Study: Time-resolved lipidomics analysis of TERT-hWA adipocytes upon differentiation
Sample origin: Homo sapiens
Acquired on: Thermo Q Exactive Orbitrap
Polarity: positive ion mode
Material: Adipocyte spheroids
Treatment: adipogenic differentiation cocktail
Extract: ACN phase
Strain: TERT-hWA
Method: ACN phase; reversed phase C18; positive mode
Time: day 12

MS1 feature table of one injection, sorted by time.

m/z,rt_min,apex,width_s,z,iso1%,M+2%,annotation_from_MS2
288.9556,27.81,4.7e5,483,-,-,-,
251.0471,27.81,4.2e5,804,-,-,-,
273.1850,27.81,3.6e5,682,-,-,-,
550.5112,27.81,2.9e5,449,-,-,-,
493.4090,27.81,1.8e5,600,-,-,-,
371.3160,27.86,8.0e5,786,-,-,-,C22H43O4+
275.2585,27.86,2.8e5,980,-,-,-,
370.1289,27.86,1.9e5,579,-,-,-,
279.1594,27.90,7.2e6,807,1,18,-,C16H23O4+
327.0084,27.90,2.9e6,868,-,-,-,
329.0054,27.90,2.8e6,865,-,-,-,
259.1908,27.90,5.4e5,850,-,-,-,
361.2225,27.90,4.1e5,725,-,-,-,Tributyl citrate; C18H32O7 [M+H]+
478.3899,27.90,3.1e5,669,-,-,-,
272.1860,27.90,2.3e5,935,-,-,-,
475.4155,27.90,1.9e5,433,-,-,-,
420.3196,27.90,1.8e5,523,-,-,-,
331.0024,27.94,9.1e5,836,1,11,13,
492.4055,27.94,5.2e5,661,-,-,-,C30H54NO4+
545.3400,27.94,3.6e5,616,-,-,-,
363.2531,27.94,1.9e5,725,-,-,-,
264.2537,27.99,2.4e5,1004,-,-,-,
372.3197,28.03,2.0e5,759,-,-,-,
313.1929,28.16,5.5e5,826,-,-,-,
255.2322,28.21,1.9e5,1063,-,-,-,
327.0784,28.25,1.2e6,828,-,-,-,
255.1594,28.30,3.0e5,730,-,-,-,
318.1914,28.30,2.2e5,802,-,-,-,
330.9002,28.43,1.9e5,378,-,-,-,
403.2331,28.60,1.9e5,643,-,-,-,
251.0005,28.78,2.2e5,709,-,-,-,
284.9615,28.82,1.5e6,521,-,-,-,C6H12Cl3O4P [M+H]+
330.2196,28.96,2.7e5,1323,-,-,-,
468.3903,29.22,3.4e5,1229,-,-,-,
291.2533,29.35,2.3e5,1154,-,-,-,
267.1206,29.61,1.9e5,778,-,-,-,
287.2220,29.83,4.5e5,616,-,-,-,
441.2983,30.14,3.3e5,1240,-,-,-,C26H42NaO4+
363.1720,30.63,2.0e5,900,-,-,-,
554.4633,30.89,3.2e5,497,-,-,-,
512.4166,30.89,2.9e5,1202,-,-,-,C26H58NO8+
271.1155,31.02,2.1e5,759,-,-,-,
570.4587,31.20,3.2e5,1017,-,-,-,C29H64NO9+
309.2040,31.20,2.5e5,810,-,-,-,
383.2046,31.24,7.2e5,1272,-,-,-,
342.8691,31.29,2.0e5,1071,-,-,-,
478.8446,31.42,2.2e5,1264,-,-,-,
336.1290,31.47,2.7e5,985,-,-,-,
410.8568,31.69,2.9e5,1191,-,-,-,
284.9105,31.73,3.3e5,1199,-,-,-,
425.2153,31.77,2.0e5,1114,-,-,-,
553.4600,31.95,7.8e5,550,-,-,-,
350.9874,31.99,2.4e5,823,-,-,-,
330.0088,32.08,2.9e5,666,-,-,-,
269.1363,32.13,2.4e5,839,-,-,-,
393.2981,32.17,3.6e5,312,-,-,-,
540.4479,32.30,2.3e5,1135,1,36,-,
413.2668,32.35,4.3e6,1296,1,26,-,
301.1414,32.39,2.5e6,1044,1,17,-,
556.4429,32.39,2.5e5,1012,-,-,-,
348.9905,32.48,2.6e5,812,-,-,-,
311.1469,32.48,2.1e5,908,-,-,-,
335.1256,32.52,1.2e6,1145,-,-,-,
272.9417,32.52,4.0e5,417,-,-,-,
420.8855,32.57,1.0e6,222,-,-,-,
352.8979,32.57,8.4e5,304,-,-,-,
488.8732,32.57,8.3e5,182,-,-,-,
556.8607,32.57,6.6e5,124,-,-,-,
340.9291,32.57,5.4e5,428,-,-,-,
408.9168,32.57,3.8e5,261,1,19,-,
447.9046,32.57,3.6e5,185,-,-,-,
379.9170,32.57,3.6e5,232,-,-,-,
326.3785,32.57,3.6e5,407,-,-,-,
476.9045,32.57,3.4e5,235,1,21,-,
422.8822,32.57,3.2e5,193,-,-,-,
544.8920,32.57,2.9e5,156,1,21,-,
515.8924,32.57,2.9e5,145,-,-,-,
354.8948,32.57,2.9e5,267,-,-,-,
490.8700,32.57,2.6e5,172,-,-,-,
583.8800,32.57,2.6e5,26,-,-,-,
311.9294,32.57,2.4e5,980,-,-,-,
612.8793,32.57,2.1e5,92,-,-,-,
273.1675,32.61,8.8e5,32,1,11,-,
624.8482,32.61,5.6e5,92,1,11,30,
299.1105,32.61,4.7e5,1063,-,-,-,
692.8355,32.61,4.6e5,42,-,-,-,
255.0590,32.61,4.5e5,1159,-,-,-,
760.8229,32.61,4.4e5,13,-,-,-,
828.8103,32.61,3.2e5,13,-,-,-,
765.8376,32.61,3.2e5,11,1,46,-,
703.3656,32.61,3.1e5,8,-,-,-,
896.7972,32.61,2.8e5,11,-,-,-,
731.8434,32.61,2.8e5,11,-,-,-,
799.8309,32.61,2.6e5,8,-,-,-,
833.8251,32.61,2.5e5,8,1,37,-,
697.8500,32.61,2.3e5,11,-,-,-,
663.8561,32.61,2.3e5,8,-,-,-,
359.2407,32.61,2.2e5,21,-,-,-,
964.7844,32.61,2.2e5,13,-,-,-,
867.8190,32.61,2.2e5,8,-,-,-,
